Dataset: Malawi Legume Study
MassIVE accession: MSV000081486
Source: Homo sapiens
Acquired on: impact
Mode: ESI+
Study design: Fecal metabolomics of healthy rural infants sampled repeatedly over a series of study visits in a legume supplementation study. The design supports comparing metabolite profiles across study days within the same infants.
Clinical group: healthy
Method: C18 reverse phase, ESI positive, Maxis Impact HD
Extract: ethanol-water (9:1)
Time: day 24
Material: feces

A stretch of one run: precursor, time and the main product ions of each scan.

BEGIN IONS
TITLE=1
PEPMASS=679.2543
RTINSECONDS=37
365.137 100
337.102 96
366.141 34
338.116 15
299.792 12
455.457 11
367.136 11
353.918 9
630.810 9
179.002 8
END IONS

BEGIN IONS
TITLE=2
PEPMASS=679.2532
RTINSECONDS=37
365.135 100
337.103 51
338.108 29
366.136 17
337.074 11
367.137 10
524.945 10
370.873 8
337.136 7
425.930 7
END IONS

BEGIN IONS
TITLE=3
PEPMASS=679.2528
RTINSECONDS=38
365.138 100
337.103 61
338.114 21
366.140 19
591.870 8
455.032 7
534.403 6
365.261 6
337.018 6
417.031 6
END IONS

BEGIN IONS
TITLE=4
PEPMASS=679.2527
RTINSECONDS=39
365.136 100
337.104 73
366.140 18
338.106 12
340.116 9
298.992 8
460.432 8
360.103 8
367.147 8
520.114 7
END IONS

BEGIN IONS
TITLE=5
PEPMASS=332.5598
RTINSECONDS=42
149.060 100
136.061 15
123.052 12
150.063 10
105.036 4
END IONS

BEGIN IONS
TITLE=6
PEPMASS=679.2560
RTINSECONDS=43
365.134 100
337.103 34
366.140 23
338.108 16
186.078 8
378.375 8
367.141 7
513.196 7
489.066 7
366.084 7
END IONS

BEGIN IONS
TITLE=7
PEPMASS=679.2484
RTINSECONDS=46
365.133 100
337.098 35
366.137 20
338.118 10
499.017 8
501.090 7
652.649 7
341.080 7
466.974 6
445.956 6
END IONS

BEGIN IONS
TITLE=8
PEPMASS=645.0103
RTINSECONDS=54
149.062 100
645.017 95
337.102 65
464.126 65
348.870 64
465.951 52
373.428 49
378.174 48
402.907 48
339.301 46
END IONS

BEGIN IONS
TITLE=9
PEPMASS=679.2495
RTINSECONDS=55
365.135 100
337.105 60
366.137 30
367.155 16
423.892 13
159.065 10
468.888 10
367.909 9
467.056 9
285.003 9
END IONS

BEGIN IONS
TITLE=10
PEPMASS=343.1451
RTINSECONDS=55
163.075 100
105.031 28
163.039 12
119.086 12
235.184 9
148.012 9
210.123 8
164.077 6
341.195 6
136.062 5
END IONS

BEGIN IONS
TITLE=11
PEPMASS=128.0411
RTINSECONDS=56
85.962 100
128.041 100
86.051 77
111.044 39
END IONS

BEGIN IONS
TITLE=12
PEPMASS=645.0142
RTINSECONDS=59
645.012 100
331.018 44
569.965 32
546.942 30
602.037 29
338.105 28
398.116 23
471.930 23
437.447 22
282.081 21
END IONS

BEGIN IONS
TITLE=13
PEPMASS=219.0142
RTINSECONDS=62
105.034 100
215.023 24
197.011 13
191.025 11
204.060 11
154.942 9
146.058 8
113.965 8
195.046 7
155.103 7
END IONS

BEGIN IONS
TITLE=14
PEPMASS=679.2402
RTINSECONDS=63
365.134 100
337.105 47
366.142 29
338.107 15
436.892 12
622.042 12
528.915 10
171.105 10
232.976 10
365.185 9
END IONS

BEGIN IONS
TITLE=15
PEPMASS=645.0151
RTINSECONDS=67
337.102 100
645.007 79
335.166 32
606.248 30
483.827 27
306.888 27
504.027 26
339.991 24
441.112 24
419.935 23
END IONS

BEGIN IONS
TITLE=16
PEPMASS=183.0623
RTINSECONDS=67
165.055 100
159.969 38
141.961 16
113.962 15
97.969 12
137.054 12
123.043 11
155.065 10
132.022 7
171.040 7
END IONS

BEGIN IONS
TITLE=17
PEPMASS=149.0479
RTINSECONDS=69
105.033 100
132.002 27
122.015 11
END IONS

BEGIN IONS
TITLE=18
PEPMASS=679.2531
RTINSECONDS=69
365.138 100
337.104 31
366.135 26
449.146 7
338.111 7
505.378 6
523.677 6
337.049 6
352.914 5
509.401 5
END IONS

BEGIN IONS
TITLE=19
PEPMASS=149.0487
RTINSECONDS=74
105.035 100
132.002 15
97.032 13
143.997 10
130.006 9
138.025 8
END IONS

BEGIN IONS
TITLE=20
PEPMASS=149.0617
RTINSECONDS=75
149.060 100
105.033 30
126.015 4
146.048 4
119.020 3
116.003 3
127.015 3
95.045 2
146.025 2
END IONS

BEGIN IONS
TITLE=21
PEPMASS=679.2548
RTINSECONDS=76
365.134 100
337.105 75
366.136 23
338.106 19
550.510 10
308.722 9
365.077 9
460.750 9
485.083 8
575.825 8
END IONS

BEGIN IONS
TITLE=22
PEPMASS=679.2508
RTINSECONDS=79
365.134 100
337.105 62
366.138 26
338.119 8
365.080 8
513.228 8
337.070 7
367.098 7
243.104 6
431.475 6
END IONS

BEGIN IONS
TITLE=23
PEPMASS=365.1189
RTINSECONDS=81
309.187 100
339.215 76
232.082 71
244.089 71
277.154 71
270.983 68
151.084 63
110.072 58
115.077 58
140.064 53
END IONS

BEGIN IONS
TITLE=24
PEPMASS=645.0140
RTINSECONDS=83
337.103 100
149.057 44
516.030 37
276.942 34
541.408 34
643.002 34
474.250 33
476.564 31
645.014 31
432.018 29
END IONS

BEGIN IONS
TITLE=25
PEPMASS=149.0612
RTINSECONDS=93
149.060 100
105.033 29
134.059 5
130.014 4
102.969 3
140.953 3
99.006 3
99.044 2
END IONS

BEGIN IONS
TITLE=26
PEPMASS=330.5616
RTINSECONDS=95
149.059 100
150.061 14
282.030 11
162.054 8
149.037 6
105.037 4
238.042 4
261.012 3
255.061 3
230.043 3
END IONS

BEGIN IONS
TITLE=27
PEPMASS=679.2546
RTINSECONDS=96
365.137 100
337.106 50
366.141 24
365.095 14
367.130 10
317.039 7
640.907 7
398.049 7
362.005 7
458.009 7
END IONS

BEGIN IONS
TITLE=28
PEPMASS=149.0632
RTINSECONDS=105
149.060 100
105.034 25
106.036 5
138.001 5
116.000 4
137.037 3
132.044 3
112.048 3
END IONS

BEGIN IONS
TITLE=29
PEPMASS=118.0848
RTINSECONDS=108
118.086 100
96.004 5
100.113 3
END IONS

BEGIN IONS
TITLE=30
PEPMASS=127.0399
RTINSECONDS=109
127.039 100
84.960 18
85.965 4
112.027 4
82.065 4
102.969 3
END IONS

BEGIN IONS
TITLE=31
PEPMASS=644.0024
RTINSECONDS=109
644.010 100
250.975 11
141.001 9
528.016 9
431.985 9
333.147 8
265.010 8
344.986 7
320.129 7
504.934 6
END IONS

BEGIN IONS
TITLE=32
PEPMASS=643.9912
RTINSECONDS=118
267.057 100
177.077 94
521.444 68
488.881 60
349.420 57
160.985 55
285.071 55
326.770 55
149.060 51
363.873 51
END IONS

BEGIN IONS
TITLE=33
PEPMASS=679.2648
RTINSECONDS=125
365.133 100
337.105 82
366.139 20
337.804 11
649.134 10
454.866 9
412.108 9
396.011 9
367.148 8
420.869 8
END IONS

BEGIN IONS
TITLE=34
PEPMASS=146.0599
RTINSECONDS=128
146.059 100
128.049 17
99.042 5
122.017 5
104.045 4
133.981 4
118.063 4
142.987 3
104.008 3
115.052 3
END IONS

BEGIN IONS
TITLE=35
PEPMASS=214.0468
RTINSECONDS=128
214.050 100
84.959 15
201.083 15
121.065 12
173.023 11
163.072 10
151.075 8
192.078 8
149.987 7
162.007 6
END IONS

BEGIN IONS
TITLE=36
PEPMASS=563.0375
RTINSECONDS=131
293.010 100
295.015 18
337.102 18
271.028 16
363.015 15
294.020 12
560.187 12
129.087 11
296.015 10
404.000 10
END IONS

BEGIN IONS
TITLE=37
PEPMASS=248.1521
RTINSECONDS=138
225.090 100
248.153 53
155.117 50
226.095 37
229.202 33
212.177 18
131.052 18
210.071 13
120.056 13
119.052 11
END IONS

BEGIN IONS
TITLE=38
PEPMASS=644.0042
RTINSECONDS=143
644.012 100
337.109 23
407.055 18
599.053 16
316.135 15
309.047 12
326.084 12
149.056 12
388.983 12
546.936 12
END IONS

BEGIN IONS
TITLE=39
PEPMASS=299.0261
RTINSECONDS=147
299.023 100
184.005 37
148.049 27
120.044 13
249.061 13
205.018 10
93.033 9
233.050 9
247.136 8
141.996 8
END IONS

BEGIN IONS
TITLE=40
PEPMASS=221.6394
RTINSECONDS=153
107.049 100
206.118 35
203.105 7
207.124 7
204.051 6
108.048 5
145.172 5
119.924 5
197.014 5
215.021 5
END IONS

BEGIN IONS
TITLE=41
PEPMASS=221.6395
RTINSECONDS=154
107.048 100
206.117 45
121.064 23
149.058 19
207.121 10
100.075 10
182.093 8
90.977 7
108.054 7
84.948 7
END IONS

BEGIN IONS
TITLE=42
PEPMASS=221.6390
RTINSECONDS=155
107.049 100
206.117 27
207.121 11
121.064 10
108.055 10
188.126 5
209.024 5
220.134 5
189.127 4
206.075 4
END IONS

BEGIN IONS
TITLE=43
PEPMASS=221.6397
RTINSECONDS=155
107.048 100
206.113 13
207.120 12
108.050 9
121.062 8
105.031 8
177.095 6
137.921 6
200.958 6
161.103 5
END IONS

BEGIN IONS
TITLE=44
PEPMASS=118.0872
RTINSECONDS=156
118.086 100
95.031 3
END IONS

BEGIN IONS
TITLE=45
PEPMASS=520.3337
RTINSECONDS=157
503.305 100
520.329 67
133.087 30
89.059 28
504.312 18
505.314 16
131.071 12
177.115 12
230.134 11
337.099 11
END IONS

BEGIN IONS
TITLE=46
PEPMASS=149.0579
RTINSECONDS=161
149.060 100
105.032 15
126.038 2
125.021 2
132.006 2
77.006 1
END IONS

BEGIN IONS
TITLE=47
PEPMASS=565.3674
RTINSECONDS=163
547.334 100
133.086 60
565.363 52
89.059 50
548.337 31
177.112 26
549.340 11
221.138 10
135.096 6
337.102 5
END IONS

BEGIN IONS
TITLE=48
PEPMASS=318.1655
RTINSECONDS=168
318.166 100
150.064 46
149.062 27
316.164 10
242.997 6
304.311 6
221.029 6
151.066 6
153.094 5
159.088 5
END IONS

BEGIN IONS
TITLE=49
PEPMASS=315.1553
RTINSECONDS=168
149.060 100
315.157 17
150.064 11
105.032 10
293.143 4
277.100 3
271.133 2
151.061 2
251.084 2
END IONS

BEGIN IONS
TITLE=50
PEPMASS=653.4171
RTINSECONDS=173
337.104 100
338.108 24
653.418 20
635.384 17
133.086 14
89.058 12
636.387 9
177.112 5
339.106 3
221.146 2
END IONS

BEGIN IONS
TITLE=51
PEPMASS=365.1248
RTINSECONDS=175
362.690 100
166.092 79
185.029 79
316.120 74
261.124 72
363.220 72
349.089 70
136.068 67
89.058 65
323.000 65
END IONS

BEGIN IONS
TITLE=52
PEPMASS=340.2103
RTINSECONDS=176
338.111 100
133.084 54
89.059 36
124.082 27
177.114 17
155.100 16
163.075 11
80.055 10
146.092 9
90.062 7
END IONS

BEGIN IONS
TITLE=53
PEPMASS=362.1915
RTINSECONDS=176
362.191 100
163.076 8
144.076 5
351.709 4
133.085 3
301.142 2
359.680 2
271.089 2
210.094 2
352.204 2
END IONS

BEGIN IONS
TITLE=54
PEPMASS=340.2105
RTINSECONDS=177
338.106 100
89.059 31
133.084 23
163.075 16
337.111 8
178.118 7
102.066 7
177.107 6
80.056 6
163.055 6
END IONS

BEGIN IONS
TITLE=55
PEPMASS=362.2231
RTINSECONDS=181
89.061 100
133.084 61
163.076 50
80.056 41
146.093 29
177.109 29
102.068 16
124.082 16
155.098 16
221.142 16
END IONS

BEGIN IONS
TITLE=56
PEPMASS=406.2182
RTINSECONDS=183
406.217 100
133.086 21
395.229 18
166.091 16
403.713 13
188.100 12
210.112 9
89.060 7
395.736 7
232.141 5
END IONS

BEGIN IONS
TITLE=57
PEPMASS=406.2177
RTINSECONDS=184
406.216 100
89.062 23
210.117 19
395.732 18
395.232 13
133.087 13
188.109 10
166.088 9
403.715 9
276.154 7
END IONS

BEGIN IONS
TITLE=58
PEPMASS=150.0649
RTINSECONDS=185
105.033 100
150.061 99
115.026 30
105.013 29
106.037 29
138.031 29
104.007 25
77.034 22
89.059 22
132.101 21
END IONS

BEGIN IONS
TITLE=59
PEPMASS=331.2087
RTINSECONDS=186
149.060 100
331.210 48
150.061 10
190.137 4
247.190 4
329.187 4
77.042 3
85.106 3
285.043 3
229.058 3
END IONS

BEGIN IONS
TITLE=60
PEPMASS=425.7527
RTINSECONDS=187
89.060 100
133.085 74
417.243 67
188.104 44
254.137 28
177.113 28
210.117 27
144.079 22
401.263 17
198.998 16
END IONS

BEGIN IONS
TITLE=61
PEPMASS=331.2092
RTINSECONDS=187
149.059 100
331.209 73
150.062 9
329.194 8
149.024 3
294.085 2
205.014 2
239.239 2
329.269 2
105.035 2
END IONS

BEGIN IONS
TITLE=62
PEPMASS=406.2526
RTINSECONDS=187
133.085 100
89.060 93
177.112 62
102.067 43
124.082 24
243.150 19
146.090 19
199.123 18
267.057 16
177.090 16
END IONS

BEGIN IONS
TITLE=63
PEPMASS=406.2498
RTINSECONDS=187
133.085 100
89.059 89
177.111 68
155.098 43
102.068 25
124.081 22
199.125 22
168.114 15
80.055 13
221.137 12
END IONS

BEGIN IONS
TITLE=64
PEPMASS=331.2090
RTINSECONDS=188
149.060 100
331.210 87
329.200 7
105.030 6
150.059 4
308.219 3
197.010 3
106.040 3
263.084 3
97.028 3
END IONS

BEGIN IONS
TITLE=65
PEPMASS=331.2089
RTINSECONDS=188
331.208 100
149.059 82
329.193 11
150.064 7
105.032 4
329.165 3
263.972 3
148.872 2
121.030 2
207.124 2
END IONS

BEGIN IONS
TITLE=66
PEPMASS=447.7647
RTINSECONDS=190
439.752 100
89.059 56
210.120 56
133.084 53
188.103 53
439.254 39
221.137 33
425.232 29
445.239 26
446.238 26
END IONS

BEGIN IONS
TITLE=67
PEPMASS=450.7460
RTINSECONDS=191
89.058 100
448.232 45
439.753 40
407.053 37
144.075 35
440.270 35
229.029 33
258.039 31
331.955 30
408.067 30
END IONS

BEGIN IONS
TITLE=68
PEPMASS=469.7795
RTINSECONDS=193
210.116 100
133.085 84
461.262 81
166.090 80
132.022 54
176.814 49
277.155 49
417.867 47
254.147 45
386.005 45
END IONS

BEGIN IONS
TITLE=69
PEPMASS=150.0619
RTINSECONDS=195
150.062 100
105.031 83
105.047 57
128.023 52
131.002 48
132.003 45
105.005 43
89.059 41
122.017 41
126.005 40
END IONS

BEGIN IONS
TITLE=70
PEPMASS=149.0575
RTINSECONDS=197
149.059 100
105.032 27
114.026 4
95.053 3
126.992 3
117.983 3
106.852 2
106.987 2
104.994 2
END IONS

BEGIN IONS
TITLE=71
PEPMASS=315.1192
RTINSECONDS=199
149.060 100
105.033 13
150.062 13
END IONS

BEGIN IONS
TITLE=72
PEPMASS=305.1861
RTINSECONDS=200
180.100 100
254.993 10
138.099 9
231.029 8
150.099 7
166.066 7
181.105 7
208.882 7
240.171 6
261.968 6
END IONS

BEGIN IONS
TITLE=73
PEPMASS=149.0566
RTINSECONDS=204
149.059 100
105.031 15
105.003 3
125.026 3
130.009 3
91.054 2
146.030 2
107.044 2
113.963 1
134.973 1
END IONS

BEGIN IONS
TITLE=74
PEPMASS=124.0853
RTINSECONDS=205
124.088 100
84.960 7
114.965 7
END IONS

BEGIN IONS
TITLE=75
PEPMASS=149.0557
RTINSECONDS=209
149.058 100
105.033 14
122.020 7
105.009 2
138.032 2
END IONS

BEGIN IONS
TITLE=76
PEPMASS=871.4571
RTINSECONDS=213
180.102 100
275.097 96
871.455 44
567.285 40
293.182 26
181.105 25
522.692 11
554.100 11
257.089 10
355.124 9
END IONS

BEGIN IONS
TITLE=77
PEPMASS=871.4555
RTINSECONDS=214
180.101 100
871.461 93
275.099 87
293.186 35
168.104 22
567.277 21
262.103 17
294.190 17
181.096 17
258.080 14
END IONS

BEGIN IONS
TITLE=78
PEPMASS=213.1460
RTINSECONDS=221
213.146 100
105.034 12
143.991 11
148.182 9
144.163 7
172.087 7
131.935 7
188.929 7
88.073 6
150.066 6
END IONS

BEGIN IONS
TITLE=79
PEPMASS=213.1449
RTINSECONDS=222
213.146 100
122.053 8
210.147 7
84.967 7
87.029 7
138.024 6
199.134 6
195.008 6
190.972 5
111.051 5
END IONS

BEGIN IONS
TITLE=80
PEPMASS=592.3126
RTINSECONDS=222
345.180 100
343.165 86
344.172 75
470.265 71
346.181 19
285.161 17
471.270 13
166.087 13
468.247 12
212.131 9
END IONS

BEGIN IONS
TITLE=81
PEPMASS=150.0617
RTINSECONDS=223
150.062 100
105.034 73
117.015 33
114.085 31
146.105 28
107.041 27
131.085 22
121.958 14
END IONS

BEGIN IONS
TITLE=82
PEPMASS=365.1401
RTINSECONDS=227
128.989 100
314.773 97
205.019 91
224.019 88
246.129 81
326.137 81
111.081 78
154.096 78
196.905 78
239.104 78
END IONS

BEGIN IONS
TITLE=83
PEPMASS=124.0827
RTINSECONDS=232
84.047 100
84.958 86
END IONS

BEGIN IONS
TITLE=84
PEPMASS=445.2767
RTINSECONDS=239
445.276 100
443.312 21
137.053 14
409.063 12
228.060 11
257.733 11
314.123 11
407.055 11
252.933 10
308.075 10
END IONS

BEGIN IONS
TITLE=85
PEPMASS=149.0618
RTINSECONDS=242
149.059 100
105.033 24
126.040 4
80.050 4
122.075 4
130.971 4
96.028 3
121.100 3
END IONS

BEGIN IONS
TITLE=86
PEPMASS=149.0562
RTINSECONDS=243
149.059 100
105.032 21
106.041 10
117.881 4
126.972 3
138.021 2
113.970 2
121.039 2
END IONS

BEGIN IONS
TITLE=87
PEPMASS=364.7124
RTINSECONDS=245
180.100 100
212.813 92
116.069 90
311.167 80
126.086 74
171.110 68
168.103 66
327.100 66
139.955 64
207.018 62
END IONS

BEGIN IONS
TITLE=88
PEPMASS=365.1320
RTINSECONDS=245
166.089 100
126.092 44
219.016 38
180.104 34
274.982 34
243.964 33
347.660 32
291.103 30
190.084 28
150.093 27
END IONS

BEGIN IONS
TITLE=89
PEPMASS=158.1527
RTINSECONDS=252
158.152 100
125.002 12
145.052 11
117.038 11
141.038 10
81.091 9
103.096 9
102.088 7
153.958 7
135.043 6
END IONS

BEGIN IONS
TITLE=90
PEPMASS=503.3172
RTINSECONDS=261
503.323 100
299.268 9
171.095 9
189.151 8
274.911 8
411.274 8
489.659 8
337.117 7
97.992 6
308.926 6
END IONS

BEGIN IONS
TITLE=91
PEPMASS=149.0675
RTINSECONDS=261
105.034 100
86.017 19
121.077 14
END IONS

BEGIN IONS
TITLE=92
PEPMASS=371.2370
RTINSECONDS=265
371.235 100
351.204 13
85.039 12
244.922 11
348.945 10
355.259 9
200.167 9
138.830 8
219.139 8
325.950 8
END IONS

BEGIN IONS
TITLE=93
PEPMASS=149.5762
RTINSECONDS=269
105.034 100
128.019 43
95.049 41
119.032 31
134.070 28
142.177 21
132.079 18
106.037 17
END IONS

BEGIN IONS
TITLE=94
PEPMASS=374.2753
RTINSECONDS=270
355.263 100
356.270 20
374.276 16
183.113 9
121.105 7
133.102 7
247.170 7
246.158 6
259.168 6
119.087 6
END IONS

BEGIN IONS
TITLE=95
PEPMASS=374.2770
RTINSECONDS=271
355.264 100
356.265 30
374.276 13
213.163 9
245.155 8
239.180 8
227.179 5
337.253 5
254.203 5
240.183 4
END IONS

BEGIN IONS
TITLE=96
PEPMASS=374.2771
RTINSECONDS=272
355.264 100
356.266 23
374.275 11
239.178 7
245.152 7
159.116 7
199.148 6
337.252 6
254.205 5
273.187 5
END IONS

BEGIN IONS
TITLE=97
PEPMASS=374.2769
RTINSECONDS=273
355.264 100
356.266 21
239.180 17
337.253 12
227.178 11
213.160 8
171.119 8
245.154 7
145.101 7
254.204 6
END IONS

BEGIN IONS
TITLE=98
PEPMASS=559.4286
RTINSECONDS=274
117.092 100
541.399 64
175.129 54
233.175 50
314.674 38
367.266 36
236.968 35
233.150 34
447.671 34
452.225 34
END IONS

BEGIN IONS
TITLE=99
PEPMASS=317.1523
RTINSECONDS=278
149.059 100
150.063 19
180.102 17
105.032 9
242.065 6
162.026 4
134.096 3
303.171 3
84.086 3
249.077 3
END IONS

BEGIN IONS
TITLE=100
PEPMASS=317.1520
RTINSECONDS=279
149.060 100
180.103 18
150.061 17
181.103 4
303.173 3
105.037 3
148.887 3
237.092 3
301.170 3
211.913 3
END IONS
